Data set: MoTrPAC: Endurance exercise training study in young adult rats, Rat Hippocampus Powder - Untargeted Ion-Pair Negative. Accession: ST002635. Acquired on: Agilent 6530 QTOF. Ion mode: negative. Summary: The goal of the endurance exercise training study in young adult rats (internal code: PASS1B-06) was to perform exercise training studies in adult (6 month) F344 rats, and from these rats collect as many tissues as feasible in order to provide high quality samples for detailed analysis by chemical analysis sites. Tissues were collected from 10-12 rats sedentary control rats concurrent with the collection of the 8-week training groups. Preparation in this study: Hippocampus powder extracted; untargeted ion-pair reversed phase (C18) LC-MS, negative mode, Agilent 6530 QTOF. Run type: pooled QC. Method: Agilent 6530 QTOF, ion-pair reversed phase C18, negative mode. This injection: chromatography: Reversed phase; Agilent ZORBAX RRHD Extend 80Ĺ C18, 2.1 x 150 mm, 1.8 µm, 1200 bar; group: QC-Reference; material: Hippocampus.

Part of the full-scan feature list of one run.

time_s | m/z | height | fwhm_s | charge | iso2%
306 | 514.954 | 1.0e3 | 22 | - | -
307 | 234.976 | 2.2e3 | 17 | - | -
307 | 480.988 | 1.5e3 | 24 | - | -
307 | 691.938 | 9.1e2 | 6 | - | -
308 | 611.923 | 9.9e2 | 33 | - | -
308 | 463.014 | 9.3e2 | 24 | - | -
308 | 615.956 | 8.6e2 | 14 | - | -
309 | 422.930 | 9.7e2 | 4 | - | -
310 | 516.955 | 1.6e3 | 28 | - | -
310 | 398.982 | 8.7e2 | 33 | - | -
311 | 426.084 | 3.3e3 | 9 | - | -
311 | 365.919 | 1.4e3 | 26 | - | -
311 | 463.023 | 1.4e3 | 11 | - | -
311 | 497.981 | 1.3e3 | 9 | - | -
311 | 525.004 | 1.2e3 | 11 | - | -
311 | 590.864 | 1.1e3 | 11 | - | -
311 | 347.947 | 9.8e2 | 25 | - | -
311 | 492.942 | 9.3e2 | 16 | - | -
312 | 447.062 | 1.5e3 | 8 | - | -
312 | 499.973 | 8.9e2 | 8 | - | -
312 | 680.891 | 8.7e2 | 14 | - | -
312 | 607.900 | 8.7e2 | 9 | - | -
314 | 491.965 | 1.3e3 | 36 | - | -
314 | 598.957 | 1.2e3 | 33 | - | -
314 | 727.902 | 8.5e2 | 13 | - | -
314 | 665.858 | 8.5e2 | 9 | - | -
315 | 474.968 | 1.4e3 | 58 | - | -
315 | 435.966 | 1.4e3 | 61 | - | -
315 | 655.963 | 9.0e2 | 10 | - | -
316 | 472.967 | 8.4e2 | 19 | - | -
317 | 445.053 | 2.8e3 | 10 | - | -
317 | 586.937 | 9.3e2 | 12 | - | -
317 | 299.006 | 9.2e2 | 17 | - | -
317 | 704.914 | 8.7e2 | 13 | - | -
317 | 456.996 | 8.5e2 | 13 | - | -
318 | 605.909 | 1.2e3 | 61 | - | -
318 | 707.881 | 8.9e2 | 8 | - | -
318 | 662.921 | 8.7e2 | 17 | - | -
319 | 217.004 | 2.3e3 | 37 | - | -
319 | 556.970 | 1.3e3 | 9 | - | -
319 | 59.014 | 1.3e3 | 25 | - | -
319 | 574.951 | 9.4e2 | 11 | - | -
320 | 532.924 | 9.2e2 | 13 | - | -
320 | 687.910 | 8.8e2 | 5 | - | -
321 | 622.906 | 1.0e3 | 14 | - | -
321 | 744.919 | 9.4e2 | 12 | - | -
322 | 291.989 | 1.8e3 | 8 | - | -
322 | 134.895 | 1.5e3 | 28 | - | -
322 | 374.993 | 1.2e3 | 66 | - | -
322 | 553.940 | 1.0e3 | 18 | - | -
322 | 455.993 | 9.9e2 | 34 | - | -
322 | 422.997 | 9.5e2 | 26 | - | -
323 | 159.940 | 2.0e3 | 11 | - | -
323 | 504.934 | 1.2e3 | 21 | - | -
323 | 887.813 | 8.8e2 | 7 | - | -
323 | 737.850 | 8.7e2 | 7 | - | -
323 | 462.922 | 8.4e2 | 12 | - | -
324 | 623.879 | 8.5e2 | 22 | - | -
327 | 135.031 | 1.2e3 | 9 | - | -
329 | 497.983 | 1.1e3 | 14 | - | -
329 | 525.901 | 9.0e2 | 16 | - | -
332 | 422.931 | 1.1e3 | 39 | - | -
332 | 586.932 | 9.3e2 | 12 | - | -
333 | 647.885 | 8.9e2 | 9 | - | -
334 | 273.038 | 3.0e3 | 4 | - | -
334 | 118.925 | 2.0e3 | 10 | - | -
334 | 201.958 | 1.8e3 | 11 | - | -
334 | 603.905 | 9.5e2 | 22 | - | -
335 | 362.291 | 1.9e3 | 6 | - | -
335 | 433.176 | 1.5e3 | 7 | - | -
335 | 211.959 | 1.0e3 | 12 | - | -
336 | 485.033 | 2.2e3 | 7 | - | -
336 | 486.033 | 1.2e3 | 7 | - | -
338 | 251.974 | 1.1e3 | 63 | - | -
338 | 161.943 | 9.7e2 | 24 | - | -
338 | 445.922 | 8.8e2 | 12 | - | -
340 | 748.124 | 1.2e3 | 6 | - | -
341 | 134.047 | 1.7e3 | 6 | - | -
341 | 730.201 | 1.3e3 | 6 | - | -
341 | 521.047 | 1.2e3 | 6 | - | -
342 | 511.029 | 2.2e3 | 5 | - | -
342 | 491.962 | 1.3e3 | 9 | - | -
342 | 554.984 | 1.1e3 | 7 | - | -
343 | 440.106 | 3.0e3 | 5 | - | -
343 | 102.976 | 2.7e3 | 25 | - | -
343 | 326.111 | 1.9e3 | 5 | - | -
343 | 481.953 | 1.6e3 | 6 | - | -
343 | 496.026 | 1.5e3 | 4 | - | -
343 | 173.010 | 1.5e3 | 7 | - | -
343 | 493.016 | 1.2e3 | 4 | - | -
343 | 464.035 | 1.1e3 | 4 | - | -
343 | 475.010 | 9.7e2 | 4 | - | -
343 | 384.026 | 8.8e2 | 4 | - | -
343 | 561.914 | 8.7e2 | 8 | - | -
343 | 586.940 | 8.5e2 | 9 | - | -
344 | 382.032 | 1.8e3 | 8 | - | -
348 | 216.855 | 9.1e2 | 9 | - | -
349 | 1122.959 | 9.8e2 | 24 | - | -
350 | 1051.946 | 1.8e3 | 20 | 1 | -
350 | 982.023 | 1.4e3 | 7 | - | -
